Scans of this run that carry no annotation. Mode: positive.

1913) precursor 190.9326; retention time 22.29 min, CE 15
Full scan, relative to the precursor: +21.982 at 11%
107.0528(28.5)
130.9090(14.3)
132.9048(100.0)
134.8924(17.9)
134.8999(12.2)
135.0444(37.5)
135.0495(13.3)
150.9162(52.8)
168.9233(21.9)
170.9253(46.3)
173.9259(17.1)

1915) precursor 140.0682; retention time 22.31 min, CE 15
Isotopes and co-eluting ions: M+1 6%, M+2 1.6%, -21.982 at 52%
101.8459(13.2)
108.8263(12.3)
116.5003(28.1)
121.8298(28.1)
133.0297(25.4)
135.9732(100.0)

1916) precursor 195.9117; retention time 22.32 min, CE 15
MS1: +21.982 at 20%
109.0765(75.8)
122.1581(87.6)
135.9035(75.8)
136.8949(87.9)
149.9043(50.7)
166.8014(81.8)
169.1138(100.0)

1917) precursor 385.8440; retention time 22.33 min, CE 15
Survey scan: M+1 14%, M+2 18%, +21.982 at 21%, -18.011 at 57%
105.8972(52.0)
211.8521(46.7)
212.8523(48.0)
220.8836(38.7)
233.1970(52.0)
254.8401(100.0)
255.8463(64.0)
255.8573(42.7)
277.8357(37.3)
284.8889(36.0)
289.8461(45.3)
290.7653(36.0)
294.2512(53.3)
296.7874(74.7)
298.7862(34.7)
298.8299(37.3)
302.2699(52.0)
304.2188(53.3)
326.0135(61.3)
327.7978(44.0)
369.8290(36.0)
373.9772(62.6)

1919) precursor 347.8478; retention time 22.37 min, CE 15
128.9112(17.2)
136.0658(20.4)
137.0541(18.6)
204.8333(100.0)
205.8378(17.7)
212.8702(16.7)
220.8880(15.8)
222.8444(40.2)
224.9102(16.0)
231.8693(16.2)
248.8269(37.8)
265.8335(15.3)
266.8290(17.2)
266.8367(26.7)
270.8457(20.1)
272.8285(16.2)
282.8887(21.5)
284.8442(21.5)
287.8568(16.2)
293.1599(20.6)
315.8354(21.5)
329.8000(15.8)

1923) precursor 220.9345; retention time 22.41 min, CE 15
111.8907(91.4)
120.1227(42.8)
124.9695(57.1)
132.9041(54.3)
133.9118(68.6)
156.9207(100.0)
177.0741(82.9)
191.0023(62.8)
217.0769(62.8)

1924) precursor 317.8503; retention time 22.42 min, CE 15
127.8659(40.6)
132.9045(43.1)
133.9242(27.5)
149.8836(100.0)
151.8985(46.4)
156.8669(29.0)
162.8312(39.1)
170.8812(50.7)
173.8690(30.4)
185.0343(43.4)
186.8792(58.0)
190.8256(36.2)
190.8750(66.7)
193.8492(29.0)
206.8849(37.7)
218.8668(65.2)
229.8321(46.4)
232.8321(37.7)
247.8855(31.9)
279.8474(29.0)
297.8596(29.0)
305.6808(34.8)

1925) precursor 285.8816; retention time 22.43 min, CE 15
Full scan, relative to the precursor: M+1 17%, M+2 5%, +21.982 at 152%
120.8819(5.9)
128.8727(11.6)
137.8750(6.1)
144.8684(6.6)
156.8628(5.0)
158.0174(7.7)
160.8792(4.6)
172.8616(8.9)
188.8646(6.6)
197.0201(8.2)
199.7934(5.7)
200.8781(4.8)
208.8769(5.0)
209.8739(100.0)
210.8719(11.6)
211.8633(5.7)
212.8761(9.8)
227.8860(13.7)
250.9022(19.9)
259.8489(6.4)
270.9052(7.8)
274.1052(9.4)

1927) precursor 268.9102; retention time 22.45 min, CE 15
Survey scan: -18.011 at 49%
117.1069(20.0)
128.8958(21.6)
140.9521(100.0)
147.9021(32.8)
150.9120(28.8)
159.1209(37.6)
171.8553(38.9)
171.8603(32.1)
173.8576(22.3)
189.8657(48.8)
192.8690(45.8)
192.8748(28.1)
207.2411(32.8)
207.8325(20.0)
209.8670(22.4)
211.8806(41.6)
212.8696(21.6)
212.8825(28.0)
216.9353(44.0)
218.8227(24.8)
220.8740(24.8)
231.9285(27.2)

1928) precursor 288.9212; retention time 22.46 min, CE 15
107.0492(31.2)
114.9532(28.3)
124.9244(49.1)
127.8651(48.2)
128.8738(27.4)
144.8683(37.8)
145.0131(26.5)
172.8644(82.2)
173.8721(26.5)
192.8664(38.2)
192.8716(43.0)
198.9296(28.3)
206.8755(26.5)
209.8697(39.8)
211.8612(68.9)
212.8639(100.0)
220.9074(63.3)
228.8507(41.6)
229.8771(26.5)
230.8803(53.8)
258.7474(27.4)
274.0526(52.9)

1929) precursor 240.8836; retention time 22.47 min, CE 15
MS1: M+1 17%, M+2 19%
108.0201(47.8)
114.9836(34.2)
130.1595(32.6)
131.0612(89.1)
132.0206(37.0)
132.9321(45.7)
149.0215(56.5)
150.8209(45.7)
151.0573(91.3)
152.8983(76.1)
153.9069(73.9)
158.9643(41.3)
172.0918(100.0)
172.8620(39.1)
180.9224(50.0)
198.8768(32.6)
207.8741(45.9)
207.8820(93.5)
223.8909(32.6)
227.7848(43.5)

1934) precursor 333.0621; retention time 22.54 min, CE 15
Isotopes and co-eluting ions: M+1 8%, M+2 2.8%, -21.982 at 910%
122.9928(51.9)
149.9095(61.5)
160.8958(43.9)
178.0052(76.9)
180.8974(100.0)
187.1113(50.0)
194.8713(44.0)
195.1159(90.4)
198.7714(50.0)
211.0909(88.5)
214.9223(48.1)
216.0545(67.3)
231.0712(55.8)
236.8713(71.1)
240.8683(54.2)
251.8333(71.1)
265.0883(59.6)
272.8490(48.0)
272.8563(43.5)
283.8054(59.6)
292.0978(44.2)
317.8546(75.0)

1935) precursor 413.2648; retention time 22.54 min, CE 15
184.9787(62.5)
188.8592(45.7)
195.8878(37.3)
204.8329(46.9)
210.8949(55.3)
245.7661(40.9)
247.8021(39.7)
251.8015(39.7)
253.8422(36.1)
260.7703(100.0)
260.7758(44.0)
267.7999(79.7)
279.8429(49.3)
301.8210(63.7)
304.7565(66.1)
309.7892(73.3)
323.7929(78.2)
324.8018(48.1)
327.8078(48.1)
341.7770(54.1)
344.7491(36.1)
354.8495(55.3)

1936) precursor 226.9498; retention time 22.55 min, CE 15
119.0738(41.2)
132.9020(84.3)
148.9237(33.2)
149.9062(39.2)
150.9173(100.0)
152.0388(70.6)
156.8912(29.4)
168.9203(35.3)
168.9970(45.1)
177.9724(31.4)
190.9622(39.2)
197.0405(31.4)

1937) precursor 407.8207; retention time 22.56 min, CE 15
172.8821(54.2)
178.8817(50.6)
199.7925(47.0)
224.9121(50.6)
245.9977(100.0)
246.8053(60.3)
259.7749(42.2)
260.8477(38.5)
261.7744(60.3)
273.0441(44.6)
274.7719(41.0)
281.8018(50.5)
282.7718(47.0)
286.8886(51.8)
318.7835(43.5)
327.8821(44.6)
331.8288(44.6)
336.8019(41.0)
344.8055(41.0)
356.7814(47.0)
371.7702(48.2)
371.8105(50.6)

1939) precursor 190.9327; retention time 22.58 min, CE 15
107.0485(45.8)
130.9015(15.5)
132.8996(26.9)
132.9043(100.0)
134.8934(57.0)
135.0447(24.9)
136.1322(13.0)
149.9177(13.0)
150.9179(24.2)
151.9142(18.1)
152.9051(12.7)
162.1117(30.2)

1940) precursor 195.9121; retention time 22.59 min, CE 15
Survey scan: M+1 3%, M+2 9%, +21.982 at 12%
106.9515(67.7)
132.9028(100.0)
136.9302(61.3)
145.1252(61.3)
158.9594(61.3)
170.9169(48.4)

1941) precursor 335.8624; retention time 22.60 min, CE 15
120.9870(21.9)
132.9050(46.7)
136.9282(25.7)
163.8422(36.2)
181.8654(27.6)
188.8622(53.3)
189.8306(21.9)
189.8712(35.2)
190.8739(24.8)
196.9484(29.5)
206.9004(100.0)
213.1735(29.5)
224.9075(34.7)
224.9159(26.2)
232.8494(44.8)
233.8547(30.5)
235.8330(28.6)
251.8743(36.2)
267.1502(22.9)
270.8741(26.7)
278.8291(24.8)
279.0975(27.6)

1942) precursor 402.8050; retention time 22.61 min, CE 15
116.9960(50.0)
198.9125(62.9)
220.9390(69.3)
250.8147(48.4)
251.8322(66.1)
262.7999(46.8)
264.8044(80.7)
266.8758(61.3)
267.8094(59.7)
273.7921(61.3)
289.8568(69.3)
301.8143(97.1)
303.8304(59.7)
306.8470(46.8)
310.9202(70.9)
316.8372(46.8)
327.8094(67.7)
329.8503(51.6)
338.7984(100.0)
363.0681(51.6)
366.8271(48.4)
375.8839(46.8)

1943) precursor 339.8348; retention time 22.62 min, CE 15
150.9143(69.6)
175.8546(55.4)
186.9299(76.8)
189.8470(69.6)
190.8397(64.3)
194.8591(100.0)
198.8898(60.7)
209.8537(76.8)
216.8364(71.4)
217.8635(51.8)
220.8859(66.1)
227.8422(87.5)
230.8514(98.2)
234.8707(66.1)
238.8768(50.1)
240.1528(50.0)
265.8435(48.2)
271.0543(46.4)
272.8417(46.4)
276.8420(82.1)
300.8259(48.2)
314.0224(58.9)

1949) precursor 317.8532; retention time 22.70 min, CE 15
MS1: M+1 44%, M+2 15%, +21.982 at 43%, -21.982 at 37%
102.9270(50.8)
116.9283(52.4)
128.0019(69.8)
165.9202(52.4)
171.8635(63.5)
172.8632(98.0)
190.9223(55.6)
206.8229(77.8)
209.8734(33.2)
210.8450(100.0)
210.8813(36.5)
211.0274(38.1)
211.8494(38.1)
219.8000(42.8)
220.8869(49.2)
234.8406(39.7)
248.8837(66.7)
250.8291(54.0)
255.8735(31.7)
256.8448(39.7)
260.8893(38.1)
278.8564(60.1)

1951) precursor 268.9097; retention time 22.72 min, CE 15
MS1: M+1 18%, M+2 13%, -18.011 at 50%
116.9678(26.3)
140.8748(49.5)
152.0632(31.6)
170.0774(46.3)
171.8595(100.0)
178.9149(32.6)
180.9661(27.4)
185.8826(35.8)
192.8751(31.6)
192.8842(44.2)
202.8721(24.2)
208.8930(44.2)
209.8736(86.0)
210.8742(38.9)
211.8826(31.6)
211.9274(28.4)
212.8665(24.2)
222.8798(24.2)
224.9101(31.6)
228.9068(33.7)
231.0861(28.4)
256.0894(44.2)

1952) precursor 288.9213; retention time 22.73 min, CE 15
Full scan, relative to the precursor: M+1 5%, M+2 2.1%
132.9037(85.3)
139.9207(71.0)
156.9265(48.9)
186.8652(45.8)
192.8744(72.6)
201.9020(60.0)
204.8349(53.7)
210.1477(66.3)
211.8687(74.5)
211.8772(100.0)
212.8760(41.0)
213.8903(50.2)
214.8309(56.8)
214.8781(41.0)
225.8568(53.7)
229.8671(74.2)
230.9018(47.3)
232.8293(47.3)
240.9147(47.3)
252.9074(53.7)
272.8490(50.5)
272.8924(41.0)

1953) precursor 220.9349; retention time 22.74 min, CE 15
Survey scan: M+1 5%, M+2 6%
109.0113(27.8)
111.8925(36.4)
116.9315(27.8)
132.9036(95.4)
132.9094(17.6)
133.9053(27.7)
133.9117(65.3)
134.8974(68.3)
140.0503(100.0)
149.9066(44.4)
150.9164(50.0)
151.9246(61.1)
158.9794(55.6)
163.9663(48.1)
169.9363(25.9)
187.8289(25.9)

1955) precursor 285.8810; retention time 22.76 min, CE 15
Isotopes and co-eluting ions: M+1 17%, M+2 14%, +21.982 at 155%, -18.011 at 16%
136.8673(16.8)
140.9211(14.5)
141.8642(20.1)
172.8649(16.8)
189.8728(18.7)
195.8434(12.6)
207.8781(15.4)
209.8668(29.1)
209.8731(70.0)
209.8793(34.3)
210.8674(14.7)
210.8747(28.5)
210.8835(31.9)
211.8633(25.7)
212.8801(13.4)
213.8658(15.4)
213.8773(23.8)
227.8866(100.0)
229.8833(13.1)
234.8975(11.7)
241.8886(14.5)
244.9103(22.9)

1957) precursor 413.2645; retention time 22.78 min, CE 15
101.9732(100.0)
122.0735(69.8)
129.0623(67.9)
162.1138(56.6)
174.1834(56.2)
203.0714(62.3)
212.8611(52.8)
226.9271(52.8)
248.8191(52.8)
264.8032(64.2)
265.8156(73.6)
276.8893(54.7)
283.7979(50.9)
294.3141(81.2)
306.7797(90.6)
311.7968(96.2)
327.1289(69.8)
351.7886(52.8)
365.7933(73.6)
370.4478(66.0)
393.3701(86.8)
407.3487(50.9)

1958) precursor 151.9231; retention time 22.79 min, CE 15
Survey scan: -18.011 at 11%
111.0188(100.0)

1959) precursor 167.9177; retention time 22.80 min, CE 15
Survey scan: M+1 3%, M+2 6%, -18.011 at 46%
130.9692(73.1)
147.7578(100.0)

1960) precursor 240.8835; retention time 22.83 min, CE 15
121.0664(41.5)
144.0576(35.4)
152.9054(39.6)
154.9036(50.0)
156.8669(66.7)
165.0793(35.4)
172.0512(37.5)
173.0977(100.0)
182.0289(43.8)
188.1026(31.2)
214.0621(35.4)
228.0908(39.6)

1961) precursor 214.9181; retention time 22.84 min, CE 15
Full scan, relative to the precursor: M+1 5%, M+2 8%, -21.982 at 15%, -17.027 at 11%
107.8981(21.5)
133.9042(27.3)
140.9203(52.3)
173.0811(100.0)

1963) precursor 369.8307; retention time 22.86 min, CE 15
191.8293(34.3)
209.8325(34.3)
212.8626(100.0)
212.9140(56.5)
214.8230(38.7)
217.8826(53.2)
221.8457(36.5)
226.0358(33.2)
252.8541(43.2)
256.8420(34.3)
258.0783(38.7)
281.8546(50.9)
288.8028(43.2)
289.9391(47.6)
292.3071(37.6)
294.7912(44.3)
304.8058(37.6)
309.8616(54.2)
311.8142(39.9)
312.1606(37.6)
312.8721(47.6)
327.0858(43.2)

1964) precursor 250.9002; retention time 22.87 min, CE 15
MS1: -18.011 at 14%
116.8967(39.7)
132.8688(41.4)
132.9039(100.0)
133.9044(44.7)
133.9130(46.3)
134.1494(38.0)
134.8943(43.0)
135.0649(43.0)
143.9308(47.8)
147.8748(41.4)
149.9060(34.7)
150.9157(82.7)
151.9038(49.6)
151.9183(74.4)
172.8914(48.0)
182.9103(33.1)
186.9150(38.0)
192.9297(38.0)
208.9126(31.4)
217.9829(51.3)
231.8634(33.1)
238.8227(43.0)

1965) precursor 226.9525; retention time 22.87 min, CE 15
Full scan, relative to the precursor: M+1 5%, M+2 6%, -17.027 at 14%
112.9005(42.5)
120.9919(52.2)
132.8996(26.2)
132.9049(91.2)
132.9148(73.9)
150.9115(32.6)
151.9070(51.1)
151.9132(72.2)
151.9177(100.0)
166.9354(39.1)
167.9159(43.5)
203.8898(73.9)

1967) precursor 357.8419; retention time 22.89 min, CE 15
174.8336(35.7)
189.8698(37.1)
194.9219(75.7)
209.8763(55.7)
218.8712(37.1)
244.8230(37.1)
244.8731(71.0)
248.8250(34.3)
248.8552(100.0)
254.8439(62.8)
255.0338(45.7)
260.0590(47.1)
261.8555(57.1)
285.7824(37.1)
295.8173(41.4)
295.8526(34.3)
297.8294(37.1)
309.9551(47.1)
314.2084(40.0)
316.7961(37.1)
322.8191(70.0)
344.9854(64.3)

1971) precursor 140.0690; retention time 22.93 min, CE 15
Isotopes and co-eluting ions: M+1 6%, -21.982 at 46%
113.2700(100.0)

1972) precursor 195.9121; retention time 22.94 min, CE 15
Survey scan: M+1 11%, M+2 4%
130.9082(51.2)
138.9637(68.3)
140.9584(73.2)
152.0499(43.9)
165.0403(100.0)
185.1012(43.9)

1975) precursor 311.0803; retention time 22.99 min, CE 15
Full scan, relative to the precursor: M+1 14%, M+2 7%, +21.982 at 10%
102.1146(12.4)
114.9531(16.3)
145.0341(15.8)
156.0810(18.4)
171.8605(15.4)
187.8424(14.1)
188.8588(12.8)
206.0443(23.5)
209.8666(38.5)
209.8750(100.0)
210.8740(56.5)
211.1953(21.4)
211.8733(34.9)
218.8777(13.3)
229.8783(15.7)
233.8527(16.7)
245.8927(15.4)
250.9000(38.9)
251.8999(88.6)
252.9016(23.5)
301.0781(27.4)
311.0844(39.2)

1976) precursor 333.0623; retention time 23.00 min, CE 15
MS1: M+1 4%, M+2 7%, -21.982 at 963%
120.9720(32.1)
136.0622(42.0)
140.9155(54.3)
171.8725(43.5)
186.8440(40.7)
189.8374(40.7)
204.8282(100.0)
204.8541(42.0)
207.8398(50.6)
207.9968(62.9)
216.8422(62.9)
217.0609(34.6)
217.8409(34.6)
219.0292(34.6)
240.8754(45.7)
244.8658(34.6)
247.8342(32.1)
251.8234(82.7)
255.8475(86.8)
268.9141(33.3)
279.2072(43.2)
287.8479(42.0)

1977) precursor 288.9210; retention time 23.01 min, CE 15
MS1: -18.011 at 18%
113.9107(31.6)
128.8697(50.7)
139.8978(33.5)
156.9125(34.9)
167.0864(42.8)
167.8749(31.6)
176.8706(30.4)
178.8772(30.4)
184.8824(31.6)
186.8552(38.3)
193.8709(33.8)
194.8647(41.7)
196.8696(29.3)
210.8836(59.7)
212.8648(72.1)
212.8727(47.4)
229.8721(100.0)
229.8793(54.8)
231.8392(48.5)
232.8273(51.9)
232.8450(54.1)
247.8808(31.6)

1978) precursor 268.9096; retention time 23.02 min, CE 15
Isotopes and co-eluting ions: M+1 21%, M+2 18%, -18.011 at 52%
124.8956(20.4)
132.9044(32.3)
140.9558(51.1)
156.8933(50.1)
170.0665(20.6)
171.8609(61.9)
188.8624(18.7)
192.8344(19.7)
192.8750(82.5)
192.9133(21.6)
198.9306(21.6)
202.8836(24.6)
206.9015(33.4)
208.8969(18.7)
209.8792(18.7)
210.8772(41.6)
210.8855(100.0)
211.8957(21.6)
212.8665(19.6)
233.8556(32.4)
241.1059(24.6)
253.2468(34.4)

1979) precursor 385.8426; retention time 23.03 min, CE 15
196.2068(53.2)
240.8248(45.2)
248.8285(48.4)
254.8466(100.0)
256.8479(74.2)
258.7841(45.2)
265.8120(90.3)
266.7942(51.6)
271.9927(50.0)
273.8427(72.6)
277.8318(66.1)
283.3438(70.9)
290.8505(56.4)
293.7967(45.2)
296.8294(52.2)
300.3676(58.1)
303.7956(56.4)
320.7820(46.8)
335.9354(62.9)
367.7986(50.0)
369.8436(56.4)
370.7834(62.9)

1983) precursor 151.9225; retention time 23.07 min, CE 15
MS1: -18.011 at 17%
145.1949(100.0)

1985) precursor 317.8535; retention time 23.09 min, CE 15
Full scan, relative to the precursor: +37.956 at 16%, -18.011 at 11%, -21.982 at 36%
128.8739(56.6)
128.8936(64.2)
143.9182(56.6)
164.8951(37.7)
186.8679(47.2)
188.8590(49.0)
194.9079(28.3)
196.8482(43.4)
210.8369(73.6)
212.8708(28.3)
215.8248(100.0)
230.8043(39.6)
230.8352(45.3)
231.8932(37.7)
233.0848(35.8)
246.8602(54.7)
253.8071(45.3)
254.8728(50.9)
254.8937(37.7)
255.8068(71.7)
282.8511(32.1)
282.8855(52.8)

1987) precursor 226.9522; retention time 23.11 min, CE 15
132.9055(37.6)
133.0501(20.8)
137.9632(20.8)
147.9258(17.4)
148.9237(11.2)
149.9088(59.7)
150.9169(19.7)
152.0603(10.7)
152.9161(16.8)
156.8902(17.4)
157.0832(11.3)
167.8766(10.7)
167.9171(100.0)
168.0112(12.9)
169.9092(19.1)
182.9460(18.6)
186.1239(11.3)
190.9303(13.5)
192.9783(15.8)
199.0981(12.4)
215.8397(10.7)
216.8391(25.9)

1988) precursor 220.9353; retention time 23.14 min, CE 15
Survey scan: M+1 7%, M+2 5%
119.0500(61.3)
171.9139(65.4)
182.9049(80.8)
205.0756(61.5)
208.0314(100.0)

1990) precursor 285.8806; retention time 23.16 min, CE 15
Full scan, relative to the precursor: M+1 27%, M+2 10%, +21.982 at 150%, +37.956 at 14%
100.9526(13.0)
112.8772(12.6)
122.9734(14.0)
125.9800(9.9)
161.1013(12.6)
172.8606(13.2)
186.8927(14.0)
189.8894(15.0)
194.8803(9.2)
208.8788(13.1)
209.8710(98.2)
209.8755(100.0)
210.8731(25.3)
212.8696(14.4)
212.8809(17.7)
227.8847(23.7)
229.8725(24.9)
241.0959(13.6)
250.8977(28.1)
266.9175(9.5)
273.9021(16.0)
282.8590(12.6)

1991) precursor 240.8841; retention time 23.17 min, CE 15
117.8748(53.8)
119.9027(62.6)
122.0706(54.4)
132.9050(73.5)
133.9093(41.6)
133.9139(100.0)
134.9071(40.8)
136.8769(70.8)
151.9123(57.2)
172.8590(53.9)
175.9588(54.4)
176.1460(38.1)
182.8858(59.9)
215.0885(65.2)
225.8436(38.1)

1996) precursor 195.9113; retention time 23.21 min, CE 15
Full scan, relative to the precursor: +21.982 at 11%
109.0143(52.8)
120.9558(41.7)
132.9020(63.4)
138.9524(100.0)
138.9606(68.2)
138.9661(68.7)
140.9623(72.2)
149.9074(83.3)
149.9256(38.9)
150.9106(50.0)
154.9113(100.0)
155.0723(69.4)
166.0696(80.6)
179.9122(50.0)

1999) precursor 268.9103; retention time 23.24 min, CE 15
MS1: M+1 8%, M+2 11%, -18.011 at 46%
128.0612(33.8)
132.9039(31.0)
136.9333(47.9)
142.9041(32.4)
171.8588(90.7)
189.8458(62.0)
192.1163(100.0)
192.8662(49.3)
194.8774(45.1)
208.8331(29.6)
210.8815(41.8)
210.8877(33.2)
211.8823(78.9)
213.8785(33.8)
216.8356(43.7)
227.8917(62.0)
229.8065(40.8)
231.8691(31.0)
233.8636(35.2)
239.2115(31.0)
250.9081(46.5)
259.7538(32.4)

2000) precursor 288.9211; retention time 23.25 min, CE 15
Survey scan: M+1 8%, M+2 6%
100.9335(22.4)
118.9188(48.2)
120.8762(23.1)
132.9045(53.9)
156.9017(25.2)
162.9120(25.9)
171.8558(23.1)
172.8568(29.4)
172.8636(48.2)
173.8691(39.9)
202.8543(22.9)
206.9070(23.8)
211.8663(100.0)
211.8963(38.5)
212.8696(44.8)
213.8753(25.2)
220.8999(27.3)
227.8829(37.1)
229.8773(27.3)
231.8693(53.9)
239.8809(28.0)
254.8666(28.0)

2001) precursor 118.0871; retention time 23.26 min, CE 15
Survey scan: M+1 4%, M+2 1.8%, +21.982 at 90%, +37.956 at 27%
103.5988(48.7)
118.0838(100.0)

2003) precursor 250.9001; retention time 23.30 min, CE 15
116.9338(36.2)
120.9556(57.5)
132.9042(59.6)
132.9161(36.2)
133.9135(95.8)
135.9264(31.9)
148.9249(83.0)
162.9059(31.9)
171.8358(48.9)
173.0757(31.9)
180.9338(100.0)
185.9277(31.9)
190.9434(31.9)
192.9783(53.2)
200.9218(70.2)
217.0738(70.2)
230.8867(68.1)
238.2795(55.3)

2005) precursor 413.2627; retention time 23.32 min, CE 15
146.9274(40.6)
202.8348(44.8)
220.8544(43.8)
225.0170(42.7)
243.8130(34.4)
244.7837(71.9)
254.8842(32.3)
259.8048(38.5)
260.7894(40.6)
264.7866(43.8)
264.7995(53.3)
264.8116(40.6)
265.8087(100.0)
271.8717(41.7)
283.8531(43.8)
300.9568(47.9)
304.7561(37.5)
309.9828(38.5)
310.7676(34.4)
369.8085(44.8)
391.3823(47.9)
396.7290(34.4)

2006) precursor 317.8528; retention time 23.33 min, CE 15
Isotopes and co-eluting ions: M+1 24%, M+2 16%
140.9587(48.1)
150.0561(90.4)
157.9761(50.0)
171.8641(48.1)
175.8313(63.5)
182.8852(44.2)
183.9000(44.2)
188.9187(96.1)
194.0118(75.0)
208.8898(53.9)
213.8849(48.1)
215.8616(80.8)
216.8292(84.6)
220.1643(50.0)
229.8627(48.1)
232.7593(48.1)
232.8608(100.0)
234.8439(55.8)
256.8734(63.5)
274.8564(50.0)
283.8459(61.5)
301.7577(44.2)

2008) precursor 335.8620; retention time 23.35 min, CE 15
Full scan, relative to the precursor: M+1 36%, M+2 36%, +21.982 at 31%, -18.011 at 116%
118.9236(33.9)
149.9068(42.0)
158.1067(54.2)
160.0541(63.7)
175.8982(33.9)
178.9116(39.3)
188.8419(32.5)
190.8389(48.8)
205.8407(100.0)
206.9012(90.9)
233.8634(43.4)
246.8761(44.8)
252.8469(32.5)
253.9864(35.3)
257.8587(33.9)
271.8356(62.4)
273.8596(33.9)
275.8537(44.8)
278.8310(40.7)
290.8662(35.3)
291.8393(65.1)
294.8009(48.8)

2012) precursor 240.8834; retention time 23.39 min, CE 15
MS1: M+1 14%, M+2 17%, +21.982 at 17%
126.9040(29.9)
130.8989(33.3)
130.9228(48.3)
132.9043(100.0)
139.1800(30.0)
139.8682(38.3)
140.8728(23.3)
141.0713(98.3)
150.9160(23.3)
153.9164(23.3)
168.9332(38.3)
172.9942(30.0)
174.0497(53.3)
180.9280(25.0)
182.9347(33.3)
208.9371(26.7)
226.9303(65.0)

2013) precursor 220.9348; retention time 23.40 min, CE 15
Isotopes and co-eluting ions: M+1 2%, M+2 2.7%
109.0578(31.5)
131.9141(60.8)
132.8993(54.9)
132.9064(37.7)
133.9110(100.0)
133.9932(24.3)
135.1462(28.9)
146.9035(24.3)
148.9103(31.9)
150.0921(24.3)
150.8952(28.9)
150.9126(45.6)
151.9091(36.5)
151.9217(66.7)
151.9285(46.6)
156.0591(34.8)
166.9147(31.9)
169.8639(35.0)
174.9158(95.8)
187.0255(27.4)
202.0554(76.0)
210.1393(63.9)

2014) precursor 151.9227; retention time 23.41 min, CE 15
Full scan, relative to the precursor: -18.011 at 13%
120.6166(100.0)
122.3669(23.4)
143.1902(81.2)

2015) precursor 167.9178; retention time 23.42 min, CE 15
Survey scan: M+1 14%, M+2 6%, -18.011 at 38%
105.9597(50.9)
141.0707(30.2)
152.0582(100.0)
166.0649(50.9)

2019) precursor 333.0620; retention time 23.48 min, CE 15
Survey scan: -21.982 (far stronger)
135.9198(45.5)
156.8861(48.0)
165.0969(64.0)
170.9279(100.0)
187.8333(42.0)
195.8353(74.0)
200.8901(40.0)
206.8259(64.0)
206.8416(54.0)
210.8470(98.0)
222.9185(52.0)
233.8369(48.0)
235.0047(58.0)
235.8364(74.0)
240.8740(50.8)
240.8808(40.3)
249.8275(52.0)
268.8718(78.0)
269.8466(64.0)
274.8457(44.0)
296.8187(48.0)
299.1722(54.0)

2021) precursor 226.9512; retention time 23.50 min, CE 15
132.9048(100.0)
136.9050(32.0)
139.8636(39.7)
140.8715(23.1)
144.9315(39.7)
149.9044(56.6)
149.9091(34.4)
150.9152(49.2)
150.9198(30.3)
153.0638(35.9)
155.8603(24.4)
156.8916(55.1)
166.9311(29.5)
167.9204(46.1)
167.9935(19.2)
168.9248(37.2)
169.8609(41.0)
172.8127(19.2)
183.9294(44.9)
185.9233(26.9)
193.9359(34.6)

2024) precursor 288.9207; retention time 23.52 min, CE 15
114.9021(19.0)
128.8748(19.8)
132.9020(19.0)
147.0838(33.4)
158.0427(22.0)
162.9081(47.1)
167.9163(21.3)
170.8786(29.7)
189.0210(24.3)
193.8689(28.1)
200.9152(23.6)
202.8810(32.7)
202.8948(35.7)
206.8803(27.4)
209.8708(31.9)
210.8712(100.0)
212.8787(19.0)
217.9087(22.8)
222.9683(25.1)
223.8887(29.7)
229.8761(37.3)
253.8873(26.6)

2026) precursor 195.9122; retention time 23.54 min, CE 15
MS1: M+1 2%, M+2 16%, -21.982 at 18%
106.0625(35.1)
108.0536(34.9)
108.9757(29.4)
131.9167(35.1)
136.0482(100.0)
151.9192(28.1)
156.9734(80.7)

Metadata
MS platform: Waters SYNAPT G2-S
